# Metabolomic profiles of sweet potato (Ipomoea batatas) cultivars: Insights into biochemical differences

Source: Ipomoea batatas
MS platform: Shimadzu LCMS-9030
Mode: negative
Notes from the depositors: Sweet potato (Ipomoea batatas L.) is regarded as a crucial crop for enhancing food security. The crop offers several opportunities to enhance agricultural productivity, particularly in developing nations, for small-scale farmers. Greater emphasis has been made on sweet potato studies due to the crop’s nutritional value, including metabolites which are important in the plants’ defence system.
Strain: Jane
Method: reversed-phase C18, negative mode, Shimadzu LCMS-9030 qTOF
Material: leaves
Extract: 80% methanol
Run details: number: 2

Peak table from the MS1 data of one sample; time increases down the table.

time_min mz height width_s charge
7.59 556.406 3.7e3 1 -
7.61 398.133 5.7e3 5 1
7.61 642.397 5.7e3 4 1
7.61 550.249 4.2e3 11 -
7.62 379.159 9.7e3 7 1
7.63 549.246 1.5e4 12 -
7.65 555.158 8.0e3 2 -
7.66 452.279 5.5e3 10 -
7.68 445.365 5.1e3 3 -
7.68 483.272 5.1e4 9 1
7.69 571.290 5.0e3 9 -
7.69 555.170 7.6e3 3 -
7.69 555.429 3.7e3 15 -
7.70 597.305 7.1e3 8 -
7.71 581.301 7.5e4 11 1
7.72 649.289 3.9e3 9 -
7.74 555.419 3.6e3 3 -
7.77 547.305 3.5e4 10 1
7.78 581.447 3.9e3 3 1
7.79 435.252 4.0e3 7 1
7.80 447.403 6.1e3 2 -
7.82 594.397 3.8e3 5 -
7.82 355.159 5.7e3 5 1
7.83 515.240 2.8e4 17 -
7.83 583.228 5.4e3 16 1
7.83 374.133 4.4e3 6 1
7.83 421.357 3.7e3 1 1
7.84 917.495 1.2e4 13 1
7.84 516.243 8.0e3 16 -
7.84 447.416 7.3e3 15 -
7.84 447.823 3.7e3 8 -
7.85 447.314 4.2e3 7 -
7.85 547.178 2.6e4 17 -
7.85 279.233 7.1e3 16 -
7.85 447.852 3.7e3 9 -
7.86 566.152 3.8e3 8 -
7.86 447.727 3.9e3 10 -
7.86 447.340 1.1e4 8 -
7.86 447.893 3.7e3 9 -
7.88 279.168 1.5e4 16 -
7.88 548.180 9.7e3 17 1
7.89 545.230 3.7e3 14 -
7.92 892.483 3.9e3 19 -
7.93 478.295 8.9e3 12 -
7.93 891.479 8.1e3 18 -
7.98 959.597 6.0e3 9 1
7.99 619.257 5.4e3 6 -
8.02 447.252 5.8e5 20 1
8.02 447.802 4.2e3 3 -
8.02 448.392 4.2e3 5 -
8.02 447.852 3.8e3 3 -
8.03 339.200 3.7e4 8 1
8.03 895.513 2.1e4 4 1
8.04 869.497 2.7e4 5 1
8.04 448.366 4.3e3 3 -
8.05 843.481 1.1e4 6 -
8.06 521.162 1.5e4 10 -
8.07 421.237 4.4e5 13 1
8.07 844.484 4.6e3 6 1
8.08 522.165 5.3e3 9 -
8.08 865.463 4.2e3 10 1
8.10 479.225 7.3e3 6 -
8.10 443.248 3.6e4 5 1
8.10 489.255 4.2e3 4 1
8.11 489.224 1.6e4 23 1
8.11 481.223 4.2e3 5 -
8.11 653.303 3.7e3 5 -
8.12 447.402 4.8e3 4 -
8.16 591.262 3.3e4 7 1
8.17 659.255 3.7e3 10 -
8.19 421.381 4.6e3 24 -
8.20 403.286 8.6e3 8 1
8.30 423.252 7.7e4 12 1
8.32 491.240 5.3e3 17 -
8.33 815.500 5.2e3 27 -
8.46 327.291 3.8e3 6 -
8.46 786.575 8.3e3 16 1
8.47 872.522 6.6e3 17 -
8.47 740.570 3.7e3 12 -
8.49 776.546 3.9e3 17 -
8.49 873.524 3.7e3 17 -
8.57 449.268 6.3e4 18 1
8.57 517.256 6.3e3 12 -
8.59 383.190 9.9e3 6 -
8.75 964.394 4.1e3 10 -
8.88 473.283 2.5e4 12 1
8.89 409.312 2.3e4 6 -
8.90 410.315 7.2e3 6 1
9.03 431.317 1.6e4 6 1
9.13 535.386 4.4e3 142 -
9.21 457.333 3.7e3 7 1
9.33 619.423 6.1e3 8 1
9.42 355.322 8.4e3 6 -
9.42 685.483 5.0e3 80 -
9.57 607.423 5.1e3 8 1
9.61 457.372 4.3e3 78 -
9.96 832.617 4.8e3 15 -
10.04 621.438 1.4e4 11 1
10.05 611.410 6.8e3 8 1
10.15 981.581 4.4e4 8 1
10.15 935.576 6.3e3 8 1
10.16 971.552 9.0e3 7 1
10.21 585.330 6.3e3 10 1
10.25 433.346 3.6e3 19 1
10.34 712.538 1.4e4 13 -
10.34 844.490 1.1e4 12 -
10.35 758.544 3.5e4 14 1
10.35 750.514 7.7e3 13 1
10.36 748.515 1.7e4 13 1
10.36 713.541 7.2e3 15 -
10.37 845.493 6.4e3 12 1
10.37 760.550 5.1e3 13 1
11.78 190.928 1.1e4 32 -
11.80 308.864 8.6e3 20 1
11.80 146.938 7.4e3 29 -
11.81 336.859 7.2e3 19 1
